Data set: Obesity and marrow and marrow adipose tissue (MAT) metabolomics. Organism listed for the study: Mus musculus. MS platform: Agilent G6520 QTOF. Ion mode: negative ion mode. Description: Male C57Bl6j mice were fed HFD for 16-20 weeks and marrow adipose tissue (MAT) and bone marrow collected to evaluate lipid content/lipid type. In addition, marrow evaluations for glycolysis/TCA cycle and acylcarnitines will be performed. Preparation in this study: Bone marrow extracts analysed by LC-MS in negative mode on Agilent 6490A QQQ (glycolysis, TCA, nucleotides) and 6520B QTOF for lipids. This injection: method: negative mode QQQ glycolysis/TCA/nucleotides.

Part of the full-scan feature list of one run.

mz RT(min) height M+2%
228.849 14.33 1.1e3 -
318.855 14.35 1.6e3 -
156.914 14.35 1.0e3 -
370.752 14.41 1.4e3 -
286.810 14.41 1.3e3 -
238.863 14.43 1.4e3 -
432.734 14.43 1.3e3 -
306.773 14.43 1.0e3 -
418.764 14.45 1.1e3 -
352.784 14.46 2.9e3 -
112.898 14.46 1.3e3 -
426.715 14.46 1.3e3 -
290.800 14.46 1.2e3 -
262.623 14.48 1.6e3 -
254.882 14.48 1.2e3 -
154.917 14.51 2.3e3 -
408.752 14.51 1.2e3 -
310.853 14.51 1.1e3 -
492.699 14.51 1.0e3 -
342.828 14.53 1.9e3 -
292.828 14.53 1.4e3 -
412.739 14.53 1.1e3 -
416.768 14.54 1.6e3 -
490.698 14.54 1.2e3 -
370.755 14.54 1.2e3 -
296.821 14.56 1.8e3 -
336.813 14.58 1.8e3 -
304.778 14.58 1.3e3 -
328.822 14.58 1.0e3 -
312.795 14.63 1.1e3 -
270.842 14.64 1.4e3 -
528.268 14.66 1.9e3 -
376.820 14.66 1.1e3 -
416.763 14.68 1.6e3 -
529.280 14.68 1.2e3 -
232.925 14.68 1.0e3 -
264.132 14.69 1.5e3 -
490.704 14.69 1.1e3 -
426.718 14.71 1.4e3 -
428.713 14.71 1.0e3 -
384.812 14.71 1.0e3 -
318.855 14.73 1.4e3 -
254.882 14.73 1.0e3 -
318.168 14.76 1.1e3 -
334.822 14.78 1.4e3 -
276.974 14.79 2.2e3 -
368.757 14.79 1.5e3 -
239.018 14.81 3.1e3 -
261.000 14.81 1.6e3 -
313.240 14.84 1.0e3 -
277.147 14.89 1.3e3 -
60.994 14.89 1.2e3 -
196.910 14.89 1.0e3 -
503.283 14.94 1.0e3 -
310.797 14.98 1.5e3 -
232.926 14.98 1.3e3 -
370.754 14.98 1.1e3 -
254.880 15.01 1.0e3 -
400.786 15.03 1.2e3 -
325.021 15.04 1.2e3 -
154.917 15.11 2.0e3 -
336.813 15.11 1.3e3 -
325.024 15.14 1.0e3 -
196.908 15.14 1.0e3 -
119.031 15.19 1.1e3 -
272.830 15.26 1.2e3 -
434.223 15.27 3.0e3 -
304.156 15.29 2.6e3 -
609.318 15.29 1.8e3 -
313.240 15.31 1.2e3 -
272.834 15.31 1.1e3 -
176.046 15.31 1.0e3 -
309.209 15.36 2.4e3 -
162.840 15.42 1.8e3 -
270.842 15.46 1.1e3 -
249.977 15.47 1.8e3 -
526.768 15.47 1.1e3 -
195.812 15.47 1.1e3 -
407.283 15.47 1.1e3 -
1082.031 15.49 2.3e3 -
154.946 15.49 2.0e3 -
309.105 15.49 1.4e3 -
160.843 15.51 1.9e3 -
377.165 15.51 1.6e3 -
197.809 15.52 1.6e3 -
471.249 15.54 1.7e3 -
526.267 15.56 1.7e3 -
336.808 15.56 1.2e3 -
472.251 15.61 1.2e3 -
488.280 15.61 1.0e3 -
470.258 15.62 1.4e3 -
503.277 15.62 1.2e3 -
230.845 15.62 1.2e3 -
489.279 15.69 1.6e3 -
208.935 15.69 1.1e3 -
334.816 15.74 1.0e3 -
455.231 15.76 1.3e3 -
539.253 15.76 1.1e3 -
285.209 15.77 1.4e3 -
365.270 15.79 1.5e3 -
433.298 15.79 1.3e3 -
274.055 15.79 1.2e3 -
294.827 15.80 1.4e3 -
345.093 15.84 1.1e3 -
283.192 15.84 1.0e3 -
325.022 15.85 1.7e3 -
487.286 15.89 2.6e3 -
461.273 15.89 1.5e3 -
247.043 15.90 3.7e3 -
232.925 15.90 2.3e3 -
154.943 15.90 2.1e3 -
397.177 15.90 1.1e3 -
407.280 15.90 1.0e3 -
172.959 15.94 4.1e3 -
443.161 15.94 2.0e3 -
249.978 15.95 1.5e3 -
286.914 15.95 1.3e3 -
302.661 15.97 1.0e3 -
302.665 15.99 1.2e3 -
294.114 16.02 2.2e3 -
393.159 16.09 1.6e3 -
227.130 16.10 1.2e3 -
624.343 16.14 2.7e3 -
312.174 16.15 1.1e3 -
311.670 16.17 1.7e3 -
257.177 16.29 1.2e3 -
154.944 16.30 1.3e3 -
305.081 16.30 1.0e3 -
215.035 16.34 1.4e3 -
489.278 16.45 1.1e3 -
373.003 16.45 1.0e3 -
253.026 16.47 2.9e3 -
237.052 16.47 1.6e3 -
567.322 16.53 1.6e3 -
188.058 16.53 1.6e3 -
545.111 16.53 1.3e3 -
488.930 16.53 1.3e3 -
410.972 16.53 1.1e3 -
433.016 16.53 1.1e3 -
241.142 16.53 1.0e3 -
464.953 16.53 1.0e3 -
316.056 16.55 4.0e3 -
406.982 16.55 3.5e3 77
424.949 16.55 2.9e3 -
411.133 16.55 2.5e3 -
190.038 16.55 1.6e3 -
422.956 16.55 1.4e3 -
426.949 16.55 1.3e3 -
484.959 16.55 1.1e3 -
440.923 16.55 1.1e3 -
740.991 16.58 3.2e3 39
705.032 16.58 3.1e3 -
448.986 16.58 1.6e3 -
279.235 16.58 1.6e3 -
671.080 16.58 1.3e3 -
709.041 16.58 1.2e3 -
1039.072 16.58 1.1e3 -
704.035 16.60 3.7e3 -
391.007 16.60 3.3e3 32
725.015 16.60 3.1e3 -
980.137 16.60 1.6e3 -
1001.115 16.60 1.5e3 -
711.026 16.60 1.3e3 -
375.032 16.60 1.1e3 -
943.178 16.60 1.1e3 -
722.012 16.60 1.0e3 -
635.108 16.67 1.7e3 -
941.176 16.67 1.4e3 -
727.010 16.67 1.2e3 -
709.033 16.67 1.0e3 -
957.157 16.68 4.3e3 56
1017.090 16.68 3.0e3 72
157.023 16.68 2.4e3 -
979.137 16.68 2.2e3 -
756.967 16.68 1.9e3 -
692.045 16.68 1.6e3 -
268.058 16.68 1.5e3 -
981.135 16.68 1.4e3 -
673.568 16.68 1.4e3 -
654.086 16.68 1.4e3 -
1055.050 16.68 1.3e3 -
669.071 16.68 1.3e3 -
998.113 16.68 1.3e3 -
631.117 16.68 1.1e3 -
497.057 16.70 2.1e3 -
996.113 16.75 3.5e3 -
673.067 16.75 2.0e3 27
284.272 16.75 1.4e3 -
664.074 16.75 1.2e3 -
960.155 16.75 1.2e3 -
464.959 16.75 1.2e3 -
654.587 16.75 1.1e3 -
1033.068 16.77 4.3e3 43
156.525 16.77 3.0e3 -
720.012 16.77 2.7e3 -
643.596 16.77 2.3e3 -
487.064 16.77 1.9e3 -
240.042 16.77 1.6e3 -
159.116 16.77 1.3e3 -
311.023 16.77 1.1e3 -
1056.049 16.77 1.1e3 -
168.978 16.77 1.0e3 -
497.053 16.78 2.2e3 -
255.088 16.82 1.1e3 -
486.566 16.90 2.5e3 -
662.578 16.90 2.1e3 -
1072.027 16.90 1.1e3 -
256.012 16.97 1.9e3 -
974.137 16.98 4.0e3 -
168.975 16.98 1.5e3 -
735.982 16.98 1.2e3 -
355.009 16.98 1.1e3 -
689.043 17.10 3.4e3 -
975.136 17.10 3.0e3 -
651.585 17.10 3.0e3 -
247.095 17.10 2.7e3 -
993.107 17.10 2.0e3 -
1071.025 17.10 1.9e3 -
273.075 17.10 1.8e3 -
846.074 17.10 1.6e3 -
854.058 17.10 1.6e3 -
672.064 17.10 1.5e3 -
166.010 17.10 1.3e3 -
496.051 17.10 1.3e3 -
865.554 17.10 1.1e3 -
351.179 17.10 1.1e3 -
507.043 17.10 1.0e3 -
1065.017 17.11 3.9e3 24
700.032 17.11 2.9e3 -
1086.998 17.11 2.7e3 -
681.555 17.11 2.1e3 -
283.027 17.11 1.7e3 -
824.093 17.11 1.6e3 -
239.037 17.11 1.5e3 -
1102.971 17.11 1.4e3 31
835.084 17.11 1.4e3 -
516.534 17.11 1.3e3 -
873.040 17.11 1.3e3 -
337.030 17.11 1.2e3 -
254.997 17.11 1.2e3 -
257.025 17.11 1.1e3 -
857.065 17.11 1.0e3 -
228.994 17.16 1.0e3 -
524.523 17.18 1.6e3 -
168.973 17.20 1.6e3 -
621.126 17.20 1.2e3 -
1030.074 17.20 1.2e3 -
711.023 17.20 1.1e3 -
515.028 17.20 1.1e3 -
708.022 17.21 1.5e3 -
59.014 17.26 2.8e3 -
532.008 17.26 2.2e3 -
542.999 17.26 1.7e3 -
330.198 17.26 1.1e3 -
524.022 17.28 4.6e3 -
516.034 17.28 3.3e3 -
311.022 17.28 2.1e3 -
535.012 17.28 1.9e3 -
506.044 17.28 1.4e3 -
448.991 17.28 1.4e3 -
865.052 17.28 1.4e3 -
876.041 17.28 1.1e3 -
957.155 17.36 1.7e3 53
1017.090 17.36 1.4e3 49
666.077 17.38 4.3e3 -
674.051 17.38 3.4e3 -
649.098 17.38 3.3e3 -
687.055 17.38 2.6e3 -
712.010 17.38 1.2e3 -
668.075 17.38 1.1e3 -
410.974 17.38 1.1e3 -
156.525 17.38 1.0e3 -
426.948 17.40 1.1e3 -
658.071 17.41 2.8e3 -
381.966 17.41 1.9e3 -
365.990 17.41 1.7e3 -
680.048 17.41 1.3e3 -
677.044 17.43 3.0e3 -
701.021 17.43 2.4e3 -
696.028 17.43 2.0e3 -
721.006 17.43 1.9e3 -
187.098 17.43 1.7e3 -
679.042 17.43 1.5e3 -
736.984 17.43 1.3e3 -
135.033 17.43 1.3e3 -
309.104 17.43 1.2e3 -
742.988 17.43 1.1e3 -
723.007 17.43 1.0e3 -
692.022 17.43 1.0e3 -
137.029 17.45 4.4e3 -
117.020 17.45 3.4e3 -
386.959 17.45 2.6e3 -
147.030 17.45 2.5e3 -
354.999 17.45 1.9e3 -
695.020 17.45 1.7e3 -
356.995 17.45 1.6e3 -
736.977 17.45 1.4e3 -
715.003 17.45 1.1e3 -
716.998 17.45 1.1e3 -
390.998 17.45 1.0e3 -
738.979 17.45 1.0e3 -
115.005 17.46 1.6e3 -
112.042 17.48 2.4e3 -
191.108 17.48 1.3e3 -
145.014 17.50 1.2e3 -
442.921 17.50 1.0e3 -
145.017 17.53 1.2e3 -
470.259 17.58 1.1e3 -
292.089 17.61 2.3e3 -
254.983 17.71 2.1e3 -
275.090 17.76 1.1e3 -
154.947 17.78 1.6e3 -
581.245 17.78 1.5e3 -
256.239 17.78 1.4e3 -
295.031 17.78 1.4e3 -
141.017 17.78 1.1e3 -
261.010 17.81 2.1e3 -
59.015 17.83 4.0e3 -
265.045 17.86 2.0e3 -
134.917 17.88 2.3e3 -
118.944 17.88 2.2e3 -
154.937 17.88 1.2e3 -
216.912 17.89 1.9e3 -
463.308 17.89 1.6e3 -
426.999 17.89 1.4e3 -
284.270 18.09 1.4e3 -
254.984 18.11 2.5e3 -
254.982 18.13 2.5e3 -
59.015 18.19 3.7e3 -
470.260 18.23 1.5e3 -
108.903 18.23 1.3e3 -
503.278 18.23 1.2e3 -
288.912 18.24 1.2e3 -
488.285 18.24 1.0e3 -
366.989 18.29 1.9e3 -
59.015 18.31 2.4e3 -
583.259 18.34 2.3e3 -
346.059 18.34 2.2e3 -
463.270 18.34 1.1e3 -
77.041 18.34 1.0e3 -
59.015 18.51 2.9e3 -
489.282 18.57 1.7e3 -
247.043 18.67 2.3e3 -
489.277 18.67 1.8e3 -
207.071 18.67 1.5e3 -
407.283 18.67 1.4e3 -
488.287 18.67 1.2e3 -
325.021 18.67 1.1e3 -
513.298 18.67 1.0e3 -
615.249 18.69 2.2e3 -
774.828 18.69 2.0e3 -
463.270 18.71 1.1e3 -
59.015 18.82 4.2e3 -
329.034 18.91 3.1e3 -
286.914 18.97 4.1e3 -
175.044 18.97 3.9e3 -
168.837 18.97 3.7e3 -
487.285 18.97 3.6e3 -
461.272 18.97 2.5e3 39
154.947 18.97 2.4e3 -
174.830 18.97 2.3e3 -
210.932 18.97 1.9e3 -
314.058 18.97 1.8e3 -
489.281 18.97 1.8e3 -
335.037 18.97 1.8e3 -
256.238 18.97 1.5e3 -
325.021 18.97 1.4e3 -
433.299 18.97 1.4e3 -
354.997 18.97 1.3e3 -
284.270 18.97 1.3e3 -
292.894 18.97 1.0e3 -
247.042 18.99 2.0e3 -
315.054 18.99 1.5e3 -
174.952 18.99 1.3e3 -
59.015 19.04 3.0e3 -
154.936 19.14 2.7e3 -
234.916 19.14 2.6e3 -
78.960 19.14 1.5e3 -
194.945 19.14 1.5e3 -
312.896 19.14 1.4e3 -
156.929 19.14 1.1e3 -
216.930 19.15 3.3e3 -
198.922 19.15 1.9e3 -
314.901 19.15 1.2e3 -
252.926 19.15 1.2e3 -
254.914 19.15 1.2e3 -
352.860 19.15 1.2e3 -
194.949 19.15 1.1e3 -
176.937 19.17 1.5e3 -
312.892 19.17 1.2e3 -
59.015 19.29 3.0e3 -
208.936 19.30 3.0e3 -
288.912 19.30 1.7e3 -
210.934 19.30 1.4e3 -
433.027 19.42 1.2e3 -
335.050 19.44 3.6e3 -
411.045 19.44 3.4e3 -
366.997 19.44 1.8e3 -
448.998 19.44 1.5e3 -
315.064 19.44 1.1e3 -
